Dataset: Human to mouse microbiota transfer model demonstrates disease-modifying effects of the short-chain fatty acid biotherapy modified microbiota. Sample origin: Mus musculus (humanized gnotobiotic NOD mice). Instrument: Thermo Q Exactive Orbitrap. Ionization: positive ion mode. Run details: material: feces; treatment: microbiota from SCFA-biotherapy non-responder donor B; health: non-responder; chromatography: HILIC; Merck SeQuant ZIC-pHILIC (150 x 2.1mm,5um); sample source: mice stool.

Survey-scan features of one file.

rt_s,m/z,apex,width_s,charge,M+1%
168,141.114,1.3e6,100,-,-
184,740.521,1.7e6,10,1,55
184,609.494,1.2e6,6,-,-
185,716.523,1.1e6,16,-,-
187,594.511,5.1e6,23,1,34
187,610.507,3.5e6,24,-,-
188,590.482,1.5e6,27,-,-
188,606.475,1.3e6,30,1,40
188,554.479,1.3e6,19,1,37
189,568.495,3.0e6,25,-,-
190,575.467,1.9e6,27,-,-
190,740.512,1.4e6,12,-,-
191,613.525,1.2e6,22,-,-
192,684.203,1.1e6,12,3,83
193,663.454,3.8e6,14,1,43
193,577.482,2.5e6,18,1,27
193,610.185,2.2e6,13,1,59
193,436.322,2.2e6,13,-,-
194,681.481,4.2e6,14,1,23
194,536.167,3.6e6,14,1,55
194,612.521,3.2e6,26,-,-
194,624.485,2.9e6,31,1,42
194,573.452,2.3e6,23,1,38
194,796.596,1.4e6,24,1,60
194,650.538,1.2e6,27,1,58
195,636.557,5.1e6,15,1,44
195,602.500,1.7e6,41,1,43
195,611.506,1.5e6,27,-,-
195,586.508,1.5e6,27,1,53
195,433.287,1.3e6,33,-,-
195,790.574,1.2e6,15,-,-
195,632.529,1.1e6,10,-,-
195,781.552,1.0e6,5,-,-
196,569.477,5.4e6,21,1,41
196,806.570,3.6e6,28,1,58
196,739.500,1.5e6,32,-,-
196,628.515,1.4e6,21,1,49
196,594.280,1.2e6,30,-,-
196,852.555,1.1e6,18,-,-
196,411.363,4.1e6,35,-,-
196,782.569,3.5e6,27,1,51
196,595.496,1.9e6,16,-,-
196,878.568,1.7e6,28,1,82
196,591.445,1.6e6,6,-,-
196,585.473,1.2e6,33,-,-
196,444.352,1.1e6,24,-,-
196,854.569,1.1e6,21,1,48
196,397.348,1.0e6,36,-,-
197,413.379,5.3e6,31,-,-
197,463.379,3.8e6,24,-,-
197,792.592,3.4e6,22,-,-
197,626.500,2.3e6,26,1,49
197,808.583,1.8e6,20,1,49
197,383.332,1.5e6,52,-,-
197,425.379,1.4e6,15,-,-
198,445.368,4.7e6,38,1,31
198,430.377,3.2e6,28,-,-
198,780.551,2.3e6,24,-,-
198,441.303,1.6e6,55,1,33
198,497.324,1.6e6,24,1,40
198,419.353,1.1e6,26,-,-
198,766.574,1.0e6,24,-,-
199,760.584,2.4e6,28,1,63
199,784.584,2.3e6,22,-,-
199,423.327,2.0e6,29,-,-
199,415.358,1.7e6,19,-,-
199,346.276,1.6e6,20,-,-
199,450.395,1.2e6,16,-,-
199,382.333,1.0e6,17,-,-
200,758.569,3.2e6,31,1,66
200,385.347,2.3e6,26,1,25
200,464.379,1.8e6,31,-,-
200,414.382,1.6e6,30,-,-
200,460.347,1.5e6,22,-,-
200,786.600,1.4e6,18,-,-
200,412.366,1.4e6,58,-,-
200,413.342,1.0e6,23,-,-
201,495.309,5.2e6,30,-,-
201,427.358,3.9e6,31,1,33
201,399.363,2.1e6,24,1,27
201,447.382,1.4e6,37,-,-
201,439.323,1.4e6,47,-,-
202,338.342,4.0e6,39,-,-
202,459.348,2.4e6,52,-,-
202,431.353,2.1e6,32,-,-
202,732.558,1.8e6,21,-,-
202,462.361,1.4e6,33,-,-
202,246.230,1.3e6,30,-,-
202,449.363,1.1e6,25,-,-
203,422.326,4.1e6,26,-,-
203,371.299,3.8e6,48,-,-
203,466.390,3.5e6,33,-,-
203,733.578,3.1e6,16,-,-
203,593.277,2.5e6,38,-,-
203,469.293,2.4e6,28,-,-
203,493.294,2.3e6,32,1,49
203,447.348,2.2e6,16,-,-
203,793.594,1.5e6,27,1,54
203,425.267,1.4e6,10,-,-
203,958.647,1.3e6,23,-,-
203,480.406,1.2e6,46,-,-
203,480.375,1.2e6,38,-,-
203,93.077,1.2e6,33,-,-
203,394.332,1.1e6,23,-,-
204,573.402,2.4e6,29,-,-
204,401.342,1.4e6,32,-,-
204,404.287,1.4e6,15,-,-
204,435.348,1.2e6,30,-,-
204,696.540,1.2e6,83,-,-
204,781.560,1.1e6,17,-,-
205,362.270,5.5e6,20,-,-
205,379.284,2.2e6,24,-,-
205,151.076,1.4e6,25,-,-
205,710.575,1.3e6,15,1,60
205,467.277,1.3e6,29,-,-
205,245.227,5.0e6,24,-,-
205,455.279,2.4e6,27,-,-
205,282.252,1.8e6,27,-,-
205,496.312,1.5e6,24,-,-
205,364.285,1.5e6,11,-,-
205,477.358,1.3e6,43,-,-
205,339.346,1.3e6,40,-,-
205,467.393,1.2e6,37,-,-
205,642.496,1.2e6,20,-,-
205,301.274,1.2e6,18,-,-
205,439.285,1.1e6,16,-,-
205,785.588,1.1e6,17,-,-
205,311.238,1.1e6,19,-,-
206,403.285,4.6e6,37,-,-
206,479.374,2.3e6,42,-,-
206,511.303,2.1e6,22,-,-
206,401.268,2.1e6,56,-,-
206,395.298,1.3e6,43,-,-
206,836.658,1.1e6,29,-,-
207,537.286,2.9e6,41,-,-
207,329.250,2.3e6,35,-,-
207,695.307,2.1e6,59,1,55
207,300.262,2.1e6,24,-,-
207,567.319,1.7e6,24,-,-
207,409.332,1.6e6,24,-,-
207,849.475,1.3e6,29,1,64
208,946.529,3.4e6,33,1,61
208,485.288,2.4e6,23,1,42
208,165.092,1.4e6,61,-,-
208,363.273,1.3e6,20,-,-
209,569.335,1.7e6,14,-,-
209,443.352,1.7e6,39,-,-
209,317.211,1.6e6,63,-,-
209,380.282,1.5e6,17,-,-
209,231.138,1.2e6,42,-,-
210,378.267,3.8e6,26,-,-
210,218.163,2.3e6,18,-,-
210,265.254,2.2e6,24,-,-
210,325.238,1.5e6,11,-,-
210,363.253,1.4e6,35,-,-
210,475.342,1.4e6,42,-,-
210,365.269,1.2e6,26,-,-
210,522.261,1.1e6,4,-,-
210,312.225,1.1e6,34,-,-
210,496.401,1.1e6,31,-,-
210,476.341,1.1e6,33,-,-
211,219.175,4.3e6,26,-,-
211,352.257,3.4e6,45,-,-
211,294.215,2.3e6,29,-,-
211,525.309,1.9e6,21,-,-
211,181.159,1.6e6,18,-,-
211,394.169,1.4e6,23,-,-
211,163.149,1.4e6,20,-,-
211,425.342,1.3e6,75,-,-
211,95.086,1.3e6,32,-,-
212,288.254,2.8e6,15,-,-
212,339.290,2.8e6,46,-,-
212,396.312,2.7e6,30,-,-
212,319.226,2.0e6,31,-,-
212,335.258,1.9e6,32,-,-
212,420.182,1.3e6,20,-,-
212,392.281,1.3e6,37,-,-
213,328.250,5.3e6,23,-,-
213,259.206,1.7e6,30,-,-
213,418.297,1.6e6,24,-,-
213,614.308,1.3e6,25,-,-
213,171.102,1.2e6,14,-,-
213,586.340,1.2e6,16,-,-
213,391.323,1.2e6,29,-,-
214,597.329,5.0e6,30,1,44
214,526.315,2.9e6,28,-,-
214,301.216,2.2e6,29,-,-
214,269.212,1.8e6,29,-,-
214,303.232,1.7e6,73,-,-
214,660.505,1.5e6,33,-,-
214,579.318,1.4e6,26,-,-
214,425.306,1.3e6,15,-,-
214,237.186,1.3e6,49,-,-
214,724.450,1.1e6,33,-,-
215,386.291,5.5e6,65,1,32
215,394.294,5.0e6,59,-,-
215,343.227,2.2e6,46,-,-
215,461.363,2.2e6,40,-,-
215,413.211,1.8e6,14,-,-
215,345.243,1.6e6,45,-,-
215,375.252,1.5e6,24,-,-
215,179.144,1.3e6,32,-,-
215,393.314,1.1e6,24,-,-
215,313.274,1.1e6,59,-,-
215,540.390,1.0e6,23,-,-
215,215.144,3.2e6,15,-,-
215,376.259,2.0e6,33,-,-
215,298.274,1.6e6,52,-,-
215,559.388,1.3e6,29,-,-
215,118.065,1.3e6,82,-,-
215,478.355,1.3e6,39,-,-
215,417.337,1.2e6,57,-,-
215,251.201,1.2e6,59,-,-
216,296.258,2.3e6,32,-,-
216,570.349,1.8e6,9,-,-
216,422.290,1.7e6,19,-,-
216,243.211,1.3e6,46,-,-
216,538.289,1.3e6,27,-,-
216,746.966,1.2e6,13,-,-
216,636.400,1.2e6,42,-,-
216,255.232,1.1e6,18,-,-
217,545.335,5.2e6,29,-,-
217,378.174,2.2e6,16,-,-
217,502.353,1.3e6,23,-,-
217,370.268,1.1e6,28,-,-
217,414.322,1.1e6,26,-,-
217,262.225,1.1e6,33,-,-
217,411.327,1.0e6,30,-,-
217,599.340,1.0e6,14,-,-
218,543.283,2.6e6,22,-,-
218,275.201,2.6e6,48,-,-
218,441.337,1.8e6,52,-,-
218,488.240,1.6e6,35,-,-
218,325.217,1.6e6,27,-,-
218,334.296,1.5e6,17,-,-
218,361.238,1.5e6,26,-,-
218,393.262,1.4e6,46,-,-
218,353.209,1.3e6,43,-,-
218,259.191,1.3e6,56,-,-
218,135.117,1.2e6,72,-,-
218,508.366,1.1e6,19,-,-
219,333.283,3.9e6,17,-,-
219,415.211,3.5e6,38,-,-
219,399.202,3.0e6,17,-,-
219,384.184,2.6e6,16,-,-
219,367.248,2.5e6,30,-,-
219,390.322,2.4e6,60,-,-
219,199.170,2.1e6,45,-,-
219,149.024,1.5e6,33,-,-
219,313.201,1.2e6,22,-,-
219,137.133,1.0e6,14,-,-
220,337.237,3.5e6,19,-,-
220,404.303,2.8e6,34,-,-
220,325.294,2.0e6,59,-,-
220,155.107,1.7e6,50,-,-
220,546.338,1.6e6,21,-,-
220,509.293,1.4e6,52,-,-
220,494.353,1.3e6,50,-,-
220,265.181,1.2e6,55,-,-
220,397.313,1.2e6,33,-,-
220,661.506,1.1e6,15,-,-
220,556.385,1.0e6,10,-,-
221,304.249,4.8e6,62,-,-
221,233.154,3.2e6,36,-,-
221,300.290,2.2e6,49,-,-
221,555.282,2.2e6,21,-,-
221,460.244,2.2e6,35,-,-
221,123.117,2.0e6,19,-,-
221,396.275,1.8e6,17,-,-
221,109.101,1.8e6,61,-,-
221,314.241,1.6e6,24,-,-
221,173.118,1.6e6,24,-,-
221,592.372,1.4e6,31,-,-
221,335.198,1.4e6,16,-,-
221,542.406,1.3e6,27,-,-
221,694.540,1.3e6,10,-,-
221,561.366,1.1e6,21,-,-
221,431.315,1.1e6,34,-,-
221,680.425,1.1e6,50,-,-
222,369.264,4.5e6,53,-,-
222,364.158,3.4e6,17,-,-
222,433.241,2.0e6,44,-,-
222,615.341,1.8e6,41,-,-
222,405.302,1.7e6,51,-,-
222,223.170,1.7e6,31,-,-
222,533.341,1.4e6,27,-,-
222,121.102,1.4e6,52,-,-
222,349.238,1.2e6,26,-,-
223,236.113,3.9e6,28,-,-
223,396.185,3.1e6,17,-,-
223,536.275,2.5e6,43,-,-
223,501.307,1.9e6,27,1,42
223,221.154,1.1e6,64,-,-
223,450.359,1.0e6,18,-,-
224,261.222,4.9e6,35,-,-
224,295.192,2.9e6,16,-,-
224,277.181,2.1e6,14,-,-
224,445.289,1.8e6,6,-,-
224,702.406,1.7e6,25,1,63
224,375.229,1.4e6,13,-,-
224,341.211,1.3e6,71,-,-
224,476.240,1.3e6,25,-,-
224,517.301,1.2e6,21,-,-
224,582.308,1.1e6,20,-,-
224,149.097,1.1e6,8,-,-
224,333.206,1.1e6,80,-,-
224,159.066,1.1e6,23,-,-
224,402.286,1.6e6,37,-,-
224,443.318,1.6e6,35,-,-
224,394.261,1.3e6,55,-,-
224,86.094,1.2e6,49,-,-
224,547.350,1.1e6,30,-,-
224,223.097,1.1e6,31,-,-
224,503.322,1.0e6,6,-,-
224,526.376,1.0e6,16,-,-
225,498.284,3.0e6,30,-,-
225,344.243,1.6e6,17,-,-
225,563.307,1.2e6,29,-,-
226,557.297,2.1e6,25,1,42
226,573.299,1.7e6,37,-,-
226,392.254,1.4e6,19,-,-
226,191.107,1.2e6,44,-,-
226,680.926,1.1e6,20,-,-
227,541.266,3.5e6,20,-,-
227,279.160,1.5e6,57,-,-
227,308.223,1.2e6,25,-,-
227,467.303,1.1e6,27,-,-
227,412.245,1.1e6,19,-,-
228,550.342,4.7e6,25,1,25
228,570.357,3.3e6,37,-,-
228,406.296,1.8e6,19,-,-
228,327.290,1.2e6,36,-,-
230,504.370,3.5e6,32,1,30
230,269.175,2.7e6,44,-,-
230,317.269,2.2e6,15,-,-
230,358.270,1.6e6,21,-,-
231,462.260,1.8e6,51,-,-
231,133.101,1.1e6,45,-,-
231,499.288,1.0e6,24,-,-
232,158.154,3.1e6,25,-,-
232,514.373,1.2e6,41,-,-
232,525.272,1.1e6,52,-,-
233,280.263,3.0e6,63,-,-
233,633.351,2.0e6,40,-,-
233,469.332,1.7e6,40,-,-
233,326.306,1.5e6,58,-,-
233,416.216,1.3e6,32,-,-
233,484.268,5.1e6,25,-,-
233,466.325,1.4e6,35,-,-
233,658.411,1.4e6,32,-,-
233,452.374,1.4e6,74,-,-
233,558.400,1.1e6,34,-,-
233,464.242,1.1e6,30,-,-
233,249.185,1.0e6,52,-,-
234,287.222,2.5e6,37,-,-
234,358.132,2.0e6,14,-,-
234,322.275,1.3e6,49,-,-
234,177.055,1.2e6,67,-,-
234,574.401,1.1e6,31,-,-
235,473.327,1.5e6,44,-,-
235,647.510,1.4e6,53,-,-
235,251.165,1.3e6,17,-,-
236,151.097,3.2e6,21,-,-
236,323.259,2.8e6,55,1,23
236,378.238,2.3e6,22,-,-
236,406.234,1.4e6,23,-,-
236,461.328,1.2e6,40,-,-
236,470.253,1.0e6,13,-,-
237,228.196,5.0e6,30,1,18
237,309.279,2.1e6,47,-,-
237,464.313,1.8e6,48,-,-
237,555.283,1.3e6,27,-,-
237,340.258,1.2e6,14,-,-
237,534.363,1.1e6,17,-,-
238,408.312,3.7e6,43,-,-
238,414.195,2.5e6,20,-,-
238,287.198,1.2e6,41,-,-
239,569.343,4.6e6,48,-,-
239,544.341,2.7e6,48,-,-
239,438.299,2.3e6,45,-,-
239,587.305,1.6e6,15,-,-
239,571.357,1.4e6,24,-,-
239,614.386,1.3e6,51,-,-
239,286.275,1.2e6,30,-,-
239,255.160,1.2e6,25,-,-
240,397.179,5.1e6,20,-,-
240,316.321,3.7e6,52,-,-
240,307.264,2.7e6,63,-,-
240,503.288,1.8e6,28,-,-
240,343.285,1.7e6,42,-,-
240,149.133,1.2e6,76,-,-
240,740.462,1.0e6,12,-,-
241,584.326,3.7e6,31,1,43
241,590.323,2.0e6,51,-,-
241,291.269,1.7e6,40,-,-
241,395.237,1.4e6,61,-,-
241,429.306,1.3e6,30,-,-
242,525.376,3.2e6,45,-,-
242,284.295,2.9e6,75,-,-
242,478.293,2.8e6,35,-,-
